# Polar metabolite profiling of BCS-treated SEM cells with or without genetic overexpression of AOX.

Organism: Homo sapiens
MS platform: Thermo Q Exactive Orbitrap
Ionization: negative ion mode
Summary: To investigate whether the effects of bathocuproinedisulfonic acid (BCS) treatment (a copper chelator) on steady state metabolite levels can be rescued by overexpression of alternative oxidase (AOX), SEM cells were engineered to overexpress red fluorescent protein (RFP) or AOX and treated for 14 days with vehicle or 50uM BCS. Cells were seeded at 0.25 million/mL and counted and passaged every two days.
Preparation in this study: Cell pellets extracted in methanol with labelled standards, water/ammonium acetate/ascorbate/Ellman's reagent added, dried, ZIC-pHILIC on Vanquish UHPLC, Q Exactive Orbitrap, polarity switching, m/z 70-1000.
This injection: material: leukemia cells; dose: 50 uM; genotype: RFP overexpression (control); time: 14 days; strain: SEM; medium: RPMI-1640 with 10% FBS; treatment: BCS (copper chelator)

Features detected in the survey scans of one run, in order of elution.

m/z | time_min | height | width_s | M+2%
305.032 | 7.46 | 2.6e5 | 12 | -
479.084 | 7.46 | 2.1e5 | 16 | -
365.036 | 7.46 | 2.0e5 | 29 | -
460.077 | 7.46 | 1.8e5 | 11 | -
462.077 | 7.46 | 1.5e5 | 12 | -
249.061 | 7.46 | 1.3e5 | 6 | -
219.032 | 7.46 | 1.3e5 | 6 | -
453.088 | 7.46 | 1.3e5 | 11 | -
487.093 | 7.46 | 1.0e5 | 15 | -
531.116 | 7.46 | 1.0e5 | 9 | -
405.027 | 7.46 | 7.6e4 | 6 | -
179.056 | 7.46 | 7.4e4 | 9 | -
304.036 | 7.46 | 6.7e4 | 7 | -
469.083 | 7.46 | 6.7e4 | 14 | -
103.040 | 7.46 | 6.7e4 | 42 | -
323.043 | 7.48 | 6.6e4 | 9 | -
254.015 | 7.49 | 1.8e5 | 26 | -
106.022 | 7.49 | 7.4e4 | 9 | -
143.035 | 7.49 | 7.3e4 | 9 | -
99.045 | 7.49 | 6.6e4 | 38 | -
191.011 | 7.49 | 6.3e4 | 18 | -
183.012 | 7.49 | 5.9e4 | 7 | -
206.030 | 7.51 | 1.3e6 | 26 | -
87.009 | 7.51 | 8.2e5 | 12 | -
297.047 | 7.51 | 4.3e5 | 49 | -
169.000 | 7.51 | 1.7e5 | 42 | -
185.112 | 7.51 | 1.1e5 | 45 | -
149.045 | 7.51 | 1.1e5 | 18 | -
212.075 | 7.51 | 9.9e4 | 14 | -
527.043 | 7.51 | 9.8e4 | 23 | -
197.994 | 7.51 | 8.5e4 | 9 | -
423.060 | 7.51 | 8.5e4 | 32 | -
211.134 | 7.51 | 8.1e4 | 38 | -
137.940 | 7.51 | 7.8e4 | 9 | -
131.023 | 7.51 | 7.2e4 | 9 | -
210.034 | 7.51 | 6.8e4 | 9 | -
423.039 | 7.51 | 6.6e4 | 32 | -
172.033 | 7.51 | 6.4e4 | 9 | -
348.029 | 7.51 | 6.1e4 | 27 | -
291.008 | 7.51 | 5.9e4 | 22 | -
307.212 | 7.51 | 5.9e4 | 38 | -
81.046 | 7.51 | 5.9e4 | 9 | -
163.040 | 7.51 | 5.9e4 | 9 | -
476.085 | 7.53 | 1.4e5 | 14 | -
424.054 | 7.53 | 1.0e5 | 35 | -
509.033 | 7.53 | 6.8e4 | 24 | -
112.988 | 7.54 | 4.2e5 | 5 | -
189.090 | 7.54 | 2.0e5 | 11 | -
204.088 | 7.54 | 1.5e5 | 18 | -
207.034 | 7.54 | 8.5e4 | 24 | -
181.070 | 7.56 | 2.3e5 | 11 | -
625.951 | 7.56 | 1.6e5 | 7 | -
177.040 | 7.56 | 1.5e5 | 20 | -
405.047 | 7.56 | 1.1e5 | 27 | -
183.103 | 7.56 | 1.0e5 | 47 | -
135.045 | 7.56 | 8.4e4 | 39 | -
129.030 | 7.56 | 7.8e4 | 38 | -
93.019 | 7.56 | 7.5e4 | 38 | -
313.004 | 7.56 | 6.9e4 | 35 | -
141.092 | 7.56 | 6.8e4 | 36 | -
122.991 | 7.59 | 1.1e6 | 6 | -
110.991 | 7.59 | 8.8e5 | 6 | -
260.992 | 7.59 | 6.1e5 | 3 | -
426.937 | 7.59 | 5.3e5 | 3 | -
274.000 | 7.59 | 5.2e5 | 3 | -
275.013 | 7.59 | 5.1e5 | 3 | -
362.993 | 7.59 | 4.6e5 | 3 | -
166.054 | 7.59 | 4.0e5 | 47 | -
228.012 | 7.59 | 3.9e5 | 4 | -
123.999 | 7.59 | 3.9e5 | 51 | -
406.043 | 7.59 | 3.5e5 | 34 | -
365.994 | 7.59 | 3.4e5 | 3 | -
276.987 | 7.59 | 3.0e5 | 4 | -
586.992 | 7.59 | 2.8e5 | 5 | -
352.971 | 7.59 | 2.6e5 | 3 | -
223.028 | 7.59 | 2.5e5 | 48 | -
169.016 | 7.59 | 1.8e5 | 72 | -
197.977 | 7.59 | 1.8e5 | 17 | -
416.946 | 7.59 | 1.6e5 | 8 | -
168.984 | 7.59 | 1.5e5 | 5 | -
330.047 | 7.59 | 1.4e5 | 19 | -
197.995 | 7.59 | 1.4e5 | 24 | -
185.082 | 7.59 | 1.3e5 | 66 | -
185.118 | 7.59 | 1.2e5 | 42 | -
321.001 | 7.59 | 1.1e5 | 3 | -
150.002 | 7.59 | 1.1e5 | 39 | -
177.092 | 7.59 | 1.1e5 | 39 | -
133.087 | 7.59 | 1.1e5 | 27 | -
200.986 | 7.59 | 1.0e5 | 17 | -
124.994 | 7.59 | 9.8e4 | 5 | -
127.076 | 7.59 | 9.5e4 | 39 | -
381.989 | 7.59 | 9.3e4 | 14 | -
155.071 | 7.59 | 8.7e4 | 38 | -
373.022 | 7.59 | 7.4e4 | 17 | -
155.108 | 7.59 | 7.1e4 | 33 | -
287.058 | 7.59 | 6.6e4 | 12 | -
281.015 | 7.59 | 5.9e4 | 9 | -
117.056 | 7.59 | 5.8e4 | 15 | -
123.015 | 7.61 | 1.0e6 | 42 | -
347.026 | 7.61 | 3.1e5 | 29 | -
